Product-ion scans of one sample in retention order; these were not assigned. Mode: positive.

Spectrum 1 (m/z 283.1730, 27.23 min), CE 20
45.0333 = 1.00
220.6591 = 0.56
55.0564 = 0.51
83.0966 = 0.42
149.1337 = 0.37
140.8982 = 0.33
46.0355 = 0.32
57.0714 = 0.29
112.1485 = 0.10
51.7705 = 0.08
63.9883 = 0.08
81.3452 = 0.08
121.7239 = 0.08
171.0337 = 0.08
184.8520 = 0.08
215.0057 = 0.08
236.0785 = 0.08
271.2533 = 0.08

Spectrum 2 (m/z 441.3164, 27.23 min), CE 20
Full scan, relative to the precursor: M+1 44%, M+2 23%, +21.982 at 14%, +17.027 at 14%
45.0335 = 1.00
57.0678 = 0.75
165.0868 = 0.45
133.0842 = 0.43
315.1775 = 0.43
340.9760 = 0.43
209.1122 = 0.42
163.1094 = 0.39
194.9947 = 0.25
87.0408 = 0.23
248.2061 = 0.22
143.9646 = 0.09
149.1359 = 0.09
150.9418 = 0.09
227.7588 = 0.09
293.9935 = 0.09
337.9761 = 0.09
370.1447 = 0.09

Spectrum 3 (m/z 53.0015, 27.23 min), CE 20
53.0024 = 1.00
45.4774 = 0.08

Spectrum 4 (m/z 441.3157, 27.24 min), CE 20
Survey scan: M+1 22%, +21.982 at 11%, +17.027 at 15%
45.0331 = 1.00
291.2345 = 0.85
41.0391 = 0.84
121.0646 = 0.80
89.0596 = 0.79
133.0855 = 0.74
57.0687 = 0.67
73.0259 = 0.62
207.9767 = 0.54
217.1585 = 0.49
45.0404 = 0.43
315.1770 = 0.43
321.0191 = 0.34
119.9788 = 0.15
153.0617 = 0.15
333.2770 = 0.15
356.3063 = 0.15
370.1750 = 0.15
376.0464 = 0.15
379.2290 = 0.15
397.7657 = 0.15
403.8544 = 0.15

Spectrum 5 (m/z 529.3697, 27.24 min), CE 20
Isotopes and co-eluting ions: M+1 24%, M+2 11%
61.0398 = 1.00
127.1448 = 0.85
268.9977 = 0.56
87.0175 = 0.17
112.0570 = 0.17
130.9044 = 0.17
345.9514 = 0.17
355.9355 = 0.17
410.8809 = 0.17
411.0274 = 0.17

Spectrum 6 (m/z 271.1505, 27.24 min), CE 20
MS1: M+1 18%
150.9338 = 1.00
55.9350 = 0.88
132.9029 = 0.64
84.9683 = 0.21
87.9967 = 0.21
124.0551 = 0.21

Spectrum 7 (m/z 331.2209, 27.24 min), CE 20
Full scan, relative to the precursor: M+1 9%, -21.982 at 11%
331.2179 = 1.00
55.9335 = 0.50
74.9512 = 0.50
150.9147 = 0.35
209.9651 = 0.26
107.0594 = 0.08
124.0236 = 0.08
254.1017 = 0.08
290.7979 = 0.08

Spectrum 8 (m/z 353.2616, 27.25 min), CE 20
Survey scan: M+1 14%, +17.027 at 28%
45.0334 = 1.00
43.0528 = 0.46
165.0882 = 0.41
71.0858 = 0.35
227.1240 = 0.31
176.0335 = 0.29
200.8632 = 0.29
353.2621 = 0.26
148.9196 = 0.22
45.9737 = 0.07
164.1688 = 0.07
172.9466 = 0.07
228.8750 = 0.07
234.0014 = 0.07

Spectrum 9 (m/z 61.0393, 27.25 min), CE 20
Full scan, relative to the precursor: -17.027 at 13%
43.9821 = 1.00

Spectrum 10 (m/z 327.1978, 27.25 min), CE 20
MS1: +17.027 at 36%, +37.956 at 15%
44.0517 = 1.00
202.9978 = 0.75
210.9730 = 0.69
57.0780 = 0.67
62.9191 = 0.17
123.9781 = 0.17
129.9226 = 0.17

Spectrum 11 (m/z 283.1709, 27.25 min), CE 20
45.0326 = 1.00
73.0267 = 0.75
97.1016 = 0.62
43.0578 = 0.42
135.1173 = 0.38
142.1204 = 0.37
181.0514 = 0.28
44.0127 = 0.27
90.0547 = 0.21
81.0167 = 0.06
209.2190 = 0.06
229.2033 = 0.06

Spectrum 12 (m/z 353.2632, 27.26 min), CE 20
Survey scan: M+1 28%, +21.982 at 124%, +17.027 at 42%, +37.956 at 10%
272.0639 = 1.00
72.0890 = 0.69
55.0543 = 0.65
139.0729 = 0.65
258.8922 = 0.53
62.0680 = 0.15
76.0340 = 0.15
141.0340 = 0.15
172.9176 = 0.15
191.8687 = 0.15
242.9083 = 0.15
257.2129 = 0.15
259.2385 = 0.15
260.0185 = 0.15
340.8486 = 0.15

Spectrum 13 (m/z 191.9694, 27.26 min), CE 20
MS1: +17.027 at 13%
58.9951 = 1.00
43.3937 = 0.23
44.7543 = 0.23
54.7432 = 0.23
63.5991 = 0.23
64.3736 = 0.23
67.7691 = 0.23
85.7321 = 0.23
95.5091 = 0.23
164.3743 = 0.23

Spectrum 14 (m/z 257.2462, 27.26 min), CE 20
224.0805 = 1.00
45.0339 = 0.51
193.2001 = 0.49
136.1713 = 0.26

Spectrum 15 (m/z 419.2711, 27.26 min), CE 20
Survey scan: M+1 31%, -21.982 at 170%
419.2674 = 1.00
219.9049 = 0.27
132.9861 = 0.23
315.9422 = 0.18
399.9102 = 0.17
255.8824 = 0.06
52.9819 = 0.06
312.1378 = 0.06
370.8224 = 0.06
399.7367 = 0.06

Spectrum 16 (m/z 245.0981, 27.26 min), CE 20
90.9023 = 1.00
186.9458 = 0.81
197.2154 = 0.17
238.8978 = 0.17

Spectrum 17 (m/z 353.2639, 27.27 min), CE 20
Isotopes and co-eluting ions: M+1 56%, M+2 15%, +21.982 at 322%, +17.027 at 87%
45.0341 = 1.00
279.9160 = 0.40
43.0538 = 0.26
61.0383 = 0.13
92.9353 = 0.09
122.1439 = 0.09
199.2069 = 0.09
280.9946 = 0.09
302.7898 = 0.09
308.9664 = 0.09
326.8579 = 0.09

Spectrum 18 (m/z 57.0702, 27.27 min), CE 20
43.9275 = 1.00

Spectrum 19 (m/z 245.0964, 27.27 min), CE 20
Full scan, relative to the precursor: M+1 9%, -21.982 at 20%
57.0700 = 1.00
43.0555 = 0.84
90.9189 = 0.82
40.0266 = 0.74
113.0675 = 0.16
209.9244 = 0.16

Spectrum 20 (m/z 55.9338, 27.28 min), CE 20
55.9346 = 1.00
49.5888 = 0.23
52.8002 = 0.23

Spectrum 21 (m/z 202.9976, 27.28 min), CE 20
147.0777 = 1.00
88.9428 = 0.23
66.0144 = 0.20
93.9274 = 0.20

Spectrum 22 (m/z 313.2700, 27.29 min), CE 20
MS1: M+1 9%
57.0688 = 1.00
73.0324 = 0.44
130.9584 = 0.42
222.9362 = 0.31
55.9804 = 0.11
70.9523 = 0.09
104.8848 = 0.09
212.0430 = 0.09
225.2562 = 0.09
225.8156 = 0.09

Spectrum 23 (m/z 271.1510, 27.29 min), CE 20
41.0402 = 1.00
55.0544 = 0.90
149.9068 = 0.87
120.9517 = 0.78
90.9491 = 0.75
209.9243 = 0.71
191.0592 = 0.65
254.2450 = 0.62
51.9345 = 0.60
45.0331 = 0.48
58.0720 = 0.48
90.0489 = 0.14
123.8941 = 0.14
220.0265 = 0.14
237.0600 = 0.14

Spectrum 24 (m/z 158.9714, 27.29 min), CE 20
56.9416 = 1.00
57.4604 = 0.49
48.9907 = 0.20
67.0619 = 0.20
87.6550 = 0.20
112.4200 = 0.20
125.2026 = 0.20
131.7582 = 0.20

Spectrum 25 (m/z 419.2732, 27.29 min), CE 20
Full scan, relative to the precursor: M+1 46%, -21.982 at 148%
419.2709 = 1.00
295.9584 = 0.80
53.8999 = 0.20
129.0070 = 0.20
140.0241 = 0.20
230.0655 = 0.20
312.3878 = 0.20

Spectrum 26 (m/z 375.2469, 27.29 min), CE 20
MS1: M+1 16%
375.2473 = 1.00
164.9749 = 0.09
303.9054 = 0.05
161.1180 = 0.02
248.0995 = 0.02
260.0996 = 0.02
333.9890 = 0.02
361.0809 = 0.02

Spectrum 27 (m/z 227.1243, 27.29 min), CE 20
45.0331 = 1.00
51.0226 = 0.92
104.8719 = 0.15
167.0287 = 0.15

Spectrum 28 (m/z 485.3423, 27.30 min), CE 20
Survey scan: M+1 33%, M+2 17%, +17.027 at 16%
45.0324 = 1.00
375.2484 = 0.59
328.8930 = 0.58
408.8312 = 0.44
135.0988 = 0.35
315.1776 = 0.32
99.8851 = 0.09
112.0437 = 0.09
244.9236 = 0.09
272.1030 = 0.09

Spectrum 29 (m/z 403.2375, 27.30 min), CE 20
403.2398 = 1.00
303.9205 = 0.52
323.8908 = 0.13
135.8286 = 0.09
238.0483 = 0.09
259.8614 = 0.09
398.9797 = 0.09

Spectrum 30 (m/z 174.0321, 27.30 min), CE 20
114.9550 = 1.00
40.1995 = 0.38
56.7759 = 0.38
106.8806 = 0.38
128.1319 = 0.38

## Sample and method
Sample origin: Homo sapiens
Mass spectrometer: Bruker TIMS tof MS
Study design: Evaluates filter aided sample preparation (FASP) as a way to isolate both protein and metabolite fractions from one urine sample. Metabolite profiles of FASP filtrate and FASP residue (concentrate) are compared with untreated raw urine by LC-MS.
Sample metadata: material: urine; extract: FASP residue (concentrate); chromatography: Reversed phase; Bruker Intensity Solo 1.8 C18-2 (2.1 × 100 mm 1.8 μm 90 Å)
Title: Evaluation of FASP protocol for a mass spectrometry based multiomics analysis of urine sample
